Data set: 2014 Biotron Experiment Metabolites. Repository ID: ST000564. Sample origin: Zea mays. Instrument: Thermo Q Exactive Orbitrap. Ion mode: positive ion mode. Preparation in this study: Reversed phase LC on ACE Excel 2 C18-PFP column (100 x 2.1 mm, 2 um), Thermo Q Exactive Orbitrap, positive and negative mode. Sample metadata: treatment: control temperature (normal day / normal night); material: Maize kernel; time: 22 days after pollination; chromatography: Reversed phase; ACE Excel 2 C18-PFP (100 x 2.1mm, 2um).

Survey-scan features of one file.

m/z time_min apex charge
221.1861 0.86 1.6e7 1
139.5313 0.86 2.0e6 -
90.5264 0.86 1.7e6 -
118.0866 0.87 1.2e7 1
104.1073 0.87 2.1e8 1
105.1106 0.87 1.3e7 1
381.0793 0.88 1.0e7 1
490.1772 0.88 9.4e6 1
446.1868 0.88 5.2e6 1
476.1614 0.88 3.9e6 1
399.1435 0.88 2.5e6 1
448.1668 0.88 1.8e6 1
116.0709 0.88 1.0e8 1
127.0392 0.88 5.5e7 1
360.1494 0.88 5.4e7 1
145.0498 0.88 2.9e7 1
325.1128 0.88 2.6e7 1
85.0291 0.88 2.3e7 1
432.1711 0.88 1.6e7 1
97.0290 0.88 1.4e7 1
204.0867 0.88 9.6e6 1
134.0813 0.88 7.8e6 1
342.1396 0.88 7.8e6 1
163.0601 0.88 7.0e6 1
222.0970 0.88 5.3e6 1
522.2021 0.88 3.9e6 1
109.0288 0.88 3.6e6 1
527.1580 0.88 3.6e6 1
343.1234 0.88 2.9e6 1
99.0446 0.88 2.6e6 1
259.0809 0.88 2.2e6 1
271.0807 0.88 2.1e6 1
168.0655 0.88 1.8e6 1
462.1816 0.88 1.6e6 1
307.1024 0.88 1.6e6 1
138.0550 0.89 3.3e7 1
289.0914 0.89 6.3e6 1
205.1180 0.89 4.6e6 1
129.0661 0.89 4.5e6 1
135.0958 0.89 3.9e6 -
161.0922 0.89 3.5e6 1
203.1504 0.89 3.3e6 1
504.1923 0.89 3.1e6 1
458.1858 0.89 2.9e6 1
144.0656 0.89 1.9e6 1
115.0394 0.89 1.4e6 1
162.0761 0.89 2.0e7 1
388.1802 0.89 3.4e6 1
365.1056 0.90 4.8e7 1
261.0370 0.90 2.7e6 1
533.1560 0.91 4.0e6 1
98.9848 0.91 2.6e6 -
203.0529 0.93 3.1e6 -
205.0686 0.93 2.9e6 1
362.0977 0.98 6.6e6 2
533.6583 0.98 1.5e6 -
160.0374 1.03 3.6e6 1
200.0447 1.04 6.5e6 2
211.5527 1.04 4.7e6 -
138.0554 1.08 1.0e7 -
258.0498 1.09 4.3e6 2
203.1505 1.09 2.8e6 1
125.5160 1.12 1.8e6 -
157.0111 1.13 5.8e6 1
154.0025 1.13 2.5e6 1
116.5108 1.15 2.1e6 -
118.0869 1.18 3.1e7 1
72.0816 1.19 1.6e6 1
177.0395 1.23 5.6e6 1
199.0213 1.23 1.7e6 -
137.5157 1.24 2.1e6 -
257.0597 1.41 2.6e6 2
497.1476 1.41 1.7e6 1
79.0187 1.49 3.0e6 -
133.0320 1.51 3.5e6 1
150.0586 1.51 3.0e7 1
102.9709 1.53 2.9e6 -
136.0621 1.63 1.3e7 1
152.0570 1.64 5.8e6 1
174.0390 1.64 2.0e6 -
308.0914 1.68 1.2e7 1
88.0239 1.68 2.7e6 -
348.0703 1.80 3.2e6 1
102.9709 1.87 3.4e6 -
102.9708 1.90 3.5e6 -
102.9708 1.93 3.3e6 -
130.0501 1.95 3.0e6 -
215.0165 2.01 2.6e6 1
169.0359 2.01 1.5e6 -
145.5131 2.01 1.6e6 -
90.5266 2.11 3.7e6 -
102.9708 2.13 3.5e6 -
102.9708 2.18 3.7e6 -
102.9708 2.23 3.6e6 -
102.9708 2.26 3.7e6 -
159.9694 2.29 2.9e6 -
132.1022 2.32 1.4e7 1
101.0241 2.37 5.2e6 -
202.9863 2.41 1.6e6 -
174.9917 2.41 1.6e6 1
